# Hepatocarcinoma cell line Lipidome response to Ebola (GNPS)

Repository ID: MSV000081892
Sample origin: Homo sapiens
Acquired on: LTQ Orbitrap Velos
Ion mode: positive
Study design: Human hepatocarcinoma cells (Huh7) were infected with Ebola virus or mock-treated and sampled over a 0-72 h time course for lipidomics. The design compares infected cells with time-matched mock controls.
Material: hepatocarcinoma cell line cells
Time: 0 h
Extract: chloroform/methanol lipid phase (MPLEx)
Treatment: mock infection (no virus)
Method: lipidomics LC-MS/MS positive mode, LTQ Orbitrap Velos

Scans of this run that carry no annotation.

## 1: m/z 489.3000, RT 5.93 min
107.953   41
113.112   30
213.760   36
242.225   32
267.164   30
267.177   30
320.115   62
321.113   44
357.747   34
375.169   117
376.176   622
377.179   999
383.920   38
432.239   97
433.241   346
445.109   44

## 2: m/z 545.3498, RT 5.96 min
125.149   178
145.086   60
197.134   93
223.210   70
279.271   198
299.290   96
301.168   245
312.275   65
327.335   373
357.216   258
368.361   275
374.840   242
397.412   354
414.191   119
415.446   375
433.193   266
457.003   146
468.558   155
486.326   287
487.157   241
492.420   305
499.358   228
509.572   225
510.426   121
513.374   185
527.499   999

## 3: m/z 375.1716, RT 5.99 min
263.047   465
319.110   999
375.173   606

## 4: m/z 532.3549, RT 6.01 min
319.110   40
375.173   999
431.235   826
487.298   297
532.357   54

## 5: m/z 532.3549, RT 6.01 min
431.257   232
487.315   999
487.962   35
515.380   59

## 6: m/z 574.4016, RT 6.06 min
123.134   122
139.134   115
165.192   121
167.089   99
189.243   97
197.205   63
227.213   128
255.163   71
295.251   128
307.324   79
309.369   64
329.195   84
369.337   94
385.259   106
389.291   72
401.212   83
413.359   78
415.431   65
417.354   151
443.385   72
469.318   132
485.424   106
487.378   600
488.493   410
493.495   70
497.449   156
499.272   87
500.459   178
511.309   203
514.341   153
538.658   161
539.443   810
555.530   316
556.575   510
557.479   999
565.087   72

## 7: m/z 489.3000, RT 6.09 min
106.068   38
170.095   43
184.924   39
263.030   62
297.998   47
308.250   45
312.922   37
320.115   156
321.114   95
357.383   49
375.174   132
376.177   612
377.179   999
421.796   48
433.242   184

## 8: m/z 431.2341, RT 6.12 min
263.047   176
319.110   778
375.172   999

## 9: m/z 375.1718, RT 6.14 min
263.047   460
319.110   999
375.173   597

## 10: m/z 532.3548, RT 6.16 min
319.109   53
375.172   999
431.235   697
487.298   210
532.355   27

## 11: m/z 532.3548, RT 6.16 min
431.246   252
486.746   76
487.356   999

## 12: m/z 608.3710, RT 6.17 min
227.201   68
253.213   76
290.227   68
295.023   98
374.213   70
405.387   66
415.969   81
419.886   105
421.788   65
435.320   139
437.365   124
451.399   66
478.345   185
491.854   78
494.392   114
501.505   97
509.412   94
519.261   123
520.426   122
522.324   65
529.885   87
531.368   104
533.332   67
534.561   78
545.577   92
546.495   74
547.318   140
548.371   204
550.500   94
551.444   176
557.439   76
561.311   84
571.458   67
573.403   320
590.458   536
591.332   999

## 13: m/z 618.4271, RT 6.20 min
132.077   999
151.111   25
169.145   34
195.128   29
211.089   29
213.172   34
327.132   37
341.222   34
355.212   36
429.438   27
445.391   68
455.489   66
469.516   30
487.395   97
488.404   87
529.495   53
530.469   32
541.399   71
544.563   26
545.384   29
555.503   29
557.554   53
558.467   41
559.614   95
560.531   87
565.404   52
567.424   50
571.600   34
573.596   50
574.560   30
582.584   74
583.437   252
599.550   82
600.498   270
601.438   335
609.262   28

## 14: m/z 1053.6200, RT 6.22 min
260.198   121
293.161   152
383.222   125
463.351   164
505.439   159
509.439   546
531.302   281
535.514   127
549.558   197
550.558   152
563.462   248
567.429   999
669.439   131
681.365   136
723.509   173
733.627   161
790.882   143
791.593   184
809.554   129
837.482   173
851.691   243
865.823   280
867.729   132
891.647   153
907.366   128
923.693   329
939.574   178
955.637   321
963.754   143
977.874   155
993.777   404
995.626   978
997.719   159
1010.248   265
1035.950   396
1036.635   179

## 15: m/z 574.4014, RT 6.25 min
167.045   73
211.223   99
251.241   117
253.183   84
368.119   67
369.299   77
374.267   78
401.348   79
413.414   201
421.382   84
442.200   65
443.350   112
446.688   89
451.376   102
459.325   76
479.468   65
481.349   101
486.437   74
487.550   90
495.510   77
497.291   285
499.375   66
505.395   100
514.188   87
515.207   104
516.290   120
517.294   81
519.370   65
521.408   92
523.407   90
529.405   189
538.816   196
539.463   513
556.279   619
557.346   999
565.524   78

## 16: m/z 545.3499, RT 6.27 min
123.144   126
125.025   118
209.072   222
229.131   131
269.059   143
299.148   283
310.053   179
333.194   327
345.243   148
363.283   190
384.659   117
385.368   205
390.673   181
401.459   154
411.162   160
412.284   129
413.160   180
415.350   258
425.007   228
447.350   142
451.261   123
457.494   188
460.513   116
469.476   356
471.275   214
475.463   210
481.652   176
483.501   235
485.267   464
487.267   232
489.257   130
501.017   155
509.503   477
510.370   272
527.453   899
528.391   999

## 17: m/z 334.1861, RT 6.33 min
97.103   191
99.067   179
113.143   153
124.079   40
125.135   55
127.129   108
131.136   106
139.140   100
149.115   212
152.949   42
155.129   69
157.169   144
161.149   73
163.175   34
167.146   61
169.201   129
171.069   335
178.034   66
204.177   73
209.096   35
212.259   46
223.135   34
232.168   33
252.250   37
256.271   36
257.314   52
270.253   38
274.345   47
275.169   49
276.311   71
289.333   85
292.183   42
299.283   188
306.300   80
316.256   999
317.266   861

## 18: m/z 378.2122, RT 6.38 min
81.092   58
85.107   71
97.096   294
99.060   515
101.141   251
109.127   115
111.121   201
113.074   272
115.153   414
123.152   255
125.103   89
129.085   62
131.104   89
137.137   142
139.075   108
141.159   345
142.188   180
155.169   71
157.109   205
181.176   72
231.169   85
248.243   408
250.267   66
289.336   52
290.321   91
301.157   62
304.346   55
311.279   76
316.282   93
318.056   200
320.271   54
343.211   64
359.432   262
360.337   999
361.216   525
363.396   64

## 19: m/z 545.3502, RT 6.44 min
123.088   36
176.982   29
197.096   27
251.113   25
255.149   27
267.151   26
269.150   24
283.068   27
297.102   27
339.113   24
341.223   34
353.268   27
355.203   33
357.101   34
413.351   28
415.272   98
429.434   27
447.194   29
457.253   85
468.457   27
471.320   35
481.375   25
485.344   196
487.317   73
488.194   26
489.223   59
499.458   43
501.455   53
509.618   62
510.330   81
515.346   25
517.453   24
526.336   68
527.338   450
528.327   999
529.078   27

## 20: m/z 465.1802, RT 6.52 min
331.188   45
377.144   32
387.208   639
409.122   210
433.180   999
433.807   21
447.370   59

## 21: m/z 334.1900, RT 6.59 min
97.061   367
99.088   186
101.079   326
109.060   357
110.138   51
113.068   165
115.119   212
125.125   147
131.073   59
141.160   49
149.094   253
153.108   55
157.153   130
164.150   73
167.112   176
169.105   370
171.156   182
179.199   48
183.191   109
187.145   133
188.061   49
204.135   140
206.225   70
257.117   98
260.210   49
271.145   68
274.231   235
275.190   46
276.216   101
277.264   63
292.309   120
298.338   115
299.165   125
306.316   113
316.290   999
317.226   837

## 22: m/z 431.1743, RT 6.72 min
159.127   46
215.130   140
223.086   28
241.218   126
243.138   52
271.198   374
279.114   139
319.036   177
335.214   915
353.202   60
375.127   999
375.882   26
413.360   53
414.300   23

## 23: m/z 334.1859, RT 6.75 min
101.099   296
109.094   129
111.078   72
113.105   82
115.052   227
120.145   136
121.149   51
123.135   162
124.086   45
127.118   68
132.124   38
137.128   40
141.158   71
149.155   147
151.193   54
153.143   46
157.105   150
164.974   49
167.070   113
169.165   209
171.051   284
183.124   46
185.217   49
187.204   57
205.141   38
212.265   36
220.199   44
229.197   55
244.911   37
260.120   50
274.133   122
276.175   41
299.201   170
306.177   62
316.236   686
317.182   999

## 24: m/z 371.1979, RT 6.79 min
83.073   62
101.039   64
113.113   46
123.137   67
127.121   49
133.057   75
147.150   50
159.059   554
165.015   117
169.220   52
177.217   93
183.182   95
209.216   70
211.092   133
215.054   999
225.086   57
227.101   62
239.168   72
241.253   52
255.128   84
259.203   94
265.249   55
268.307   274
283.138   135
309.223   52
311.068   195
313.278   89
315.218   146
325.268   224
327.289   70
329.262   111
335.281   95
352.292   60
353.248   783
354.280   165
355.158   48

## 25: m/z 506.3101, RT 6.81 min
99.081   82
111.123   71
113.008   92
115.099   103
123.100   137
125.117   107
127.073   72
137.136   69
157.070   286
169.129   80
243.001   72
262.163   96
333.167   107
355.225   78
376.193   202
390.291   71
405.438   73
417.405   155
431.302   118
443.417   154
444.383   84
445.298   129
446.259   147
447.367   130
448.396   83
455.341   101
459.495   95
460.371   90
461.231   72
469.459   88
470.389   160
471.273   335
487.429   888
488.393   999
489.317   834
497.906   77

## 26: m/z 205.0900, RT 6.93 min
93.102   24
123.118   57
145.173   38
147.185   133
149.047   999
159.152   72
161.048   142
163.146   216
177.173   274
187.143   434

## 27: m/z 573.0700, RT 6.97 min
181.013   71
229.185   60
267.123   51
283.334   54
311.308   70
313.133   82
327.228   203
329.213   69
367.148   58
383.415   59
385.222   77
387.112   124
388.290   56
399.180   98
442.269   80
443.295   141
455.387   47
473.362   67
479.434   48
485.376   130
495.292   48
497.323   49
499.583   65
509.479   56
513.340   185
514.490   86
515.349   97
517.110   427
527.519   82
528.521   50
529.454   72
537.454   179
554.452   275
555.512   999
556.405   202
564.078   99

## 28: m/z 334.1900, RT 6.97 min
119.086   999
120.089   717
121.092   44
212.238   240
213.241   413
214.243   33
334.191   25

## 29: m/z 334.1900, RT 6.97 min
109.134   24
113.085   40
115.130   47
119.057   528
121.147   37
149.108   32
150.132   22
169.170   31
171.131   40
212.234   523
213.219   999
214.247   123
274.309   38
316.339   125
317.211   91

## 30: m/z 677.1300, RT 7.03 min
289.133   96
403.020   115
405.394   99
419.439   116
421.316   111
433.298   175
445.093   115
459.347   101
461.287   123
477.462   137
487.526   105
489.339   110
503.326   123
531.526   122
547.524   440
561.465   105
563.395   128
565.453   105
573.522   153
575.537   103
577.429   101
589.457   273
603.419   156
616.551   126
617.491   620
618.501   167
619.397   371
620.374   830
621.424   275
633.441   118
641.614   127
642.594   128
645.588   99
658.582   391
659.499   999
660.583   172

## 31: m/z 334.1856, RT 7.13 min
97.053   285
101.128   236
109.070   183
111.083   112
113.115   225
115.047   304
120.161   115
123.123   136
125.011   131
131.108   82
136.148   293
137.085   284
138.114   107
141.065   76
149.056   132
151.100   96
153.187   65
155.145   109
157.116   209
167.128   104
169.063   300
171.152   186
183.174   90
187.180   61
194.102   62
243.279   67
267.256   96
271.214   93
274.131   148
276.195   103
289.187   80
298.189   63
299.288   218
306.240   103
316.218   759
317.243   999

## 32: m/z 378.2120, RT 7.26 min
85.120   118
99.116   303
109.088   92
110.972   252
113.056   276
115.044   446
123.104   199
137.080   199
139.100   82
141.154   347
142.124   160
155.152   133
157.158   319
181.207   81
195.140   89
204.239   62
217.027   74
231.219   56
248.150   375
276.186   110
285.214   75
289.127   96
300.287   64
313.788   104
315.120   76
316.333   58
318.226   148
320.388   155
332.333   111
334.364   61
342.114   122
343.290   128
359.437   345
360.304   999
361.280   546
363.402   61

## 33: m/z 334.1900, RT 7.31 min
119.086   999
120.089   669
121.092   26
212.238   192
213.241   295
215.257   55

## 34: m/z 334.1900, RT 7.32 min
119.066   798
120.097   645
121.135   79
212.268   747
213.247   999
215.248   328
216.223   55
316.334   102
317.297   80

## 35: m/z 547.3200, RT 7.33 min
184.166   42
211.205   27
237.258   24
261.130   25
265.297   29
269.287   27
303.253   27
311.368   59
341.280   27
359.221   39
361.323   43
377.359   35
403.303   44
405.392   28
417.298   234
433.218   36
435.209   111
443.401   37
445.374   26
447.336   42
449.257   27
459.344   168
465.283   33
471.440   40
473.464   56
485.478   112
487.317   189
489.376   189
501.412   95
503.518   68
511.307   107
512.299   97
515.203   24
528.577   211
529.474   999
530.394   405

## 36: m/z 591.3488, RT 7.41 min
265.196   33
289.167   34
291.354   50
347.281   51
349.299   34
363.235   51
403.198   73
405.328   54
417.307   49
419.405   56
421.334   56
431.400   39
433.372   41
461.251   172
475.402   43
477.373   56
487.397   41
491.316   87
502.402   35
503.433   138
515.376   35
517.450   80
529.451   124
530.746   52
531.394   289
532.920   72
533.544   97
545.518   71
547.497   93
555.463   106
556.345   69
561.423   36
572.589   118
573.447   999
574.447   567
583.105   37

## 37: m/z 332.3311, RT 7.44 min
91.070   29
119.048   977
212.211   999
214.241   242
315.215   59

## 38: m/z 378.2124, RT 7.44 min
97.118   392
99.101   432
101.080   264
111.125   272
113.011   239
115.028   397
121.120   117
123.154   210
125.156   102
131.145   97
137.033   210
141.068   272
142.007   76
155.071   112
157.044   344
175.181   76
193.089   62
195.156   64
203.125   69
231.168   134
246.213   71
248.178   385
280.244   62
289.302   108
290.269   141
295.336   64
304.270   65
318.172   236
319.269   72
327.009   74
332.283   122
336.242   67
342.832   271
350.406   86
360.255   999
361.165   647

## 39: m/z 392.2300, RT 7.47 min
99.021   208
101.090   64
109.135   96
113.078   230
115.113   124
125.086   77
125.973   152
141.123   81
143.109   53
148.988   227
150.099   86
157.108   155
167.160   74
169.141   50
171.071   76
203.220   54
215.204   51
232.275   67
245.174   48
262.239   81
278.264   54
279.244   149
280.220   193
292.263   60
332.264   96
333.229   107
334.254   171
337.066   66
341.350   64
345.349   74
346.361   51
356.359   152
357.260   273
364.341   54
374.333   999
375.217   866

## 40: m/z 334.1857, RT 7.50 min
97.065   41
101.060   22
115.076   31
119.086   999
120.089   662
121.092   31
123.080   22
212.237   140
213.241   236
215.258   29
241.273   27
264.121   29
274.181   30
316.188   36
